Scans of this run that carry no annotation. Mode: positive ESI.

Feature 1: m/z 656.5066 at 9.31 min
115.111[27];173.155[56];231.197[26];243.173[26]
269.720[30];309.281[100];330.235[23];356.777[25]
654.541[23];656.499[69]

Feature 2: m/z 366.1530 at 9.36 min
112.088[77];133.087[77];147.118[77];151.100[100]
215.010[100];243.103[73];244.100[77];277.698[77]

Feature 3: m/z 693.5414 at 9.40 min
173.154[8];174.158[7];256.236[7];262.255[8]
263.244[6];280.264[8];690.452[8];690.615[12]
691.507[9];693.533[100]

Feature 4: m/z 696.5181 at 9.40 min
173.155[16];175.139[14];269.719[18];685.018[16]
685.523[19];693.532[100];694.033[87];694.534[37]
694.991[13];696.510[58]

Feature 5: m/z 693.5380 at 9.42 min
115.112[18];117.090[13];173.153[28];283.260[13]
308.288[9];685.023[18];685.509[12];690.627[12]
691.624[12];693.533[100]

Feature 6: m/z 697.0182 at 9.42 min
115.111[16];173.156[21];231.195[11];685.518[11]
693.534[72];694.031[100];694.534[42];694.664[11]
695.035[17];697.017[31]

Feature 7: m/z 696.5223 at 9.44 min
115.112[7];117.090[5];173.154[12];233.174[6]
685.024[13];685.518[5];693.532[100];694.033[100]
694.530[37];696.512[52]

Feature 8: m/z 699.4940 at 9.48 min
115.110[8];173.151[7];243.177[5];615.493[11]
688.005[6];696.008[92];696.509[100];697.012[73]
697.510[23];699.491[35]

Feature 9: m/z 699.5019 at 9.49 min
115.112[6];173.153[10];696.010[50];696.512[100]
697.014[56];697.515[16];699.492[18]

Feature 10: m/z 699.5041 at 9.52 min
173.152[10];214.161[6];309.278[6];615.501[8]
695.537[7];696.009[81];696.510[100];697.013[84]
697.512[25];697.578[10]

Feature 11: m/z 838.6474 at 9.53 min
160.141[53];173.157[100];243.948[62];248.248[55]
272.954[51];309.276[68];587.458[70];835.561[51]
836.199[64];836.708[79]

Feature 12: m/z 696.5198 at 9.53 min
115.111[44];173.154[100];231.196[42];233.175[43]
243.176[45];270.220[28];685.022[27];693.527[69]
694.028[54];694.532[41]

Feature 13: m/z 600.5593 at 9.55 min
227.200[21];253.214[32];255.232[83];281.245[100]
283.264[71];284.268[21];309.282[19];311.296[24]
583.526[27];598.455[23]

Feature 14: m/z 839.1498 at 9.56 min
99.079[26];109.102[31];115.110[35];117.091[61]
173.154[100];194.144[27];231.192[38];233.179[29]
333.164[30];677.465[30]

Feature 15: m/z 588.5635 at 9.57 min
111.092[9];214.151[10];249.160[16];255.225[15]
283.263[100];284.263[23];341.280[10];389.317[14]
521.198[9];585.497[12]

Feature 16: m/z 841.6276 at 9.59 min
115.112[21];117.092[33];173.153[23];175.134[17]
233.175[15];289.239[15];407.297[14];838.635[98]
839.136[100];839.635[60]

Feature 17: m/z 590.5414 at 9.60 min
248.154[10];255.231[25];256.239[15];283.263[100]
284.265[29];310.311[33];389.325[17];571.530[19]
587.552[17];588.545[12]

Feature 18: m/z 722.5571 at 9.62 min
115.115[23];173.155[21];283.263[39];284.268[22]
579.342[22];641.513[37];642.495[20];705.509[29]
720.624[31];722.552[100]

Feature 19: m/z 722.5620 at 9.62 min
115.111[8];117.090[10];231.195[8];283.262[22]
641.507[8];705.491[8];706.502[9];714.039[15]
720.634[17];722.552[100]

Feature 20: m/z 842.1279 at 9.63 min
115.112[20];117.090[12];173.152[22];503.348[8]
830.117[10];830.633[7];838.635[66];839.140[100]
839.642[60];840.138[22]

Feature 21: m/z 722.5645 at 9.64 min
117.091[12];173.152[9];283.263[10];284.270[5]
706.491[3];714.042[7];714.545[9];719.950[4]
720.631[11];722.554[100]

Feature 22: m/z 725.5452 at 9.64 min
115.113[8];173.153[13];214.168[7];231.191[9]
269.717[9];283.261[10];714.536[13];722.555[75]
723.054[100];723.561[42]

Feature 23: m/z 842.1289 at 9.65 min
115.111[16];116.114[7];117.091[9];173.153[23]
231.197[10];838.634[79];839.140[100];839.644[50]
840.138[19];840.531[7]

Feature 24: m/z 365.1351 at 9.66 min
128.007[3];195.118[3];243.100[2];280.259[4]
319.276[2];363.215[3];365.138[100]

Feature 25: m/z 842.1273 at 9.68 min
115.111[14];117.091[14];173.155[33];185.128[10]
231.194[18];838.635[99];839.137[100];839.638[63]
840.142[45];842.119[63]

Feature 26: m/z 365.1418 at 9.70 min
129.987[6];244.104[3];348.283[3];363.178[3]
365.137[100]

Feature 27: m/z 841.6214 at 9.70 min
115.111[13];117.092[11];173.154[13];174.156[7]
233.176[8];270.222[8];838.638[98];839.135[100]
839.641[46];841.612[78]

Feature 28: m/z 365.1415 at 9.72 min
141.119[2];151.097[2];171.117[2];178.126[2]
221.090[2];227.084[2];243.108[1];350.301[2]
363.146[2];365.136[100]

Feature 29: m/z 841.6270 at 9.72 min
115.112[24];117.092[28];173.153[40];231.193[9]
233.178[12];487.319[11];838.635[85];839.137[100]
839.639[83];841.616[53]

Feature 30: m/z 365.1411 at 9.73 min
151.095[2];225.227[2];243.097[3];248.979[2]
265.261[2];363.195[2];365.137[100]

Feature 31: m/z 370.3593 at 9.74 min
113.058[7];119.081[8];123.117[8];147.115[13]
161.135[8];175.147[7];275.166[8];309.206[9]
324.326[12];368.427[100]

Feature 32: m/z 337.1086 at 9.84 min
99.079[8];129.987[6];226.161[7];337.106[100]

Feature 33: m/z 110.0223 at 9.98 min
90.008[23];92.009[25];95.955[22];97.950[21]
98.959[18];99.013[100];100.011[20];101.014[21]
110.022[42]

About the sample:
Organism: Homo sapiens
Instrument: maXis
Sample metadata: material: skin swab
Study: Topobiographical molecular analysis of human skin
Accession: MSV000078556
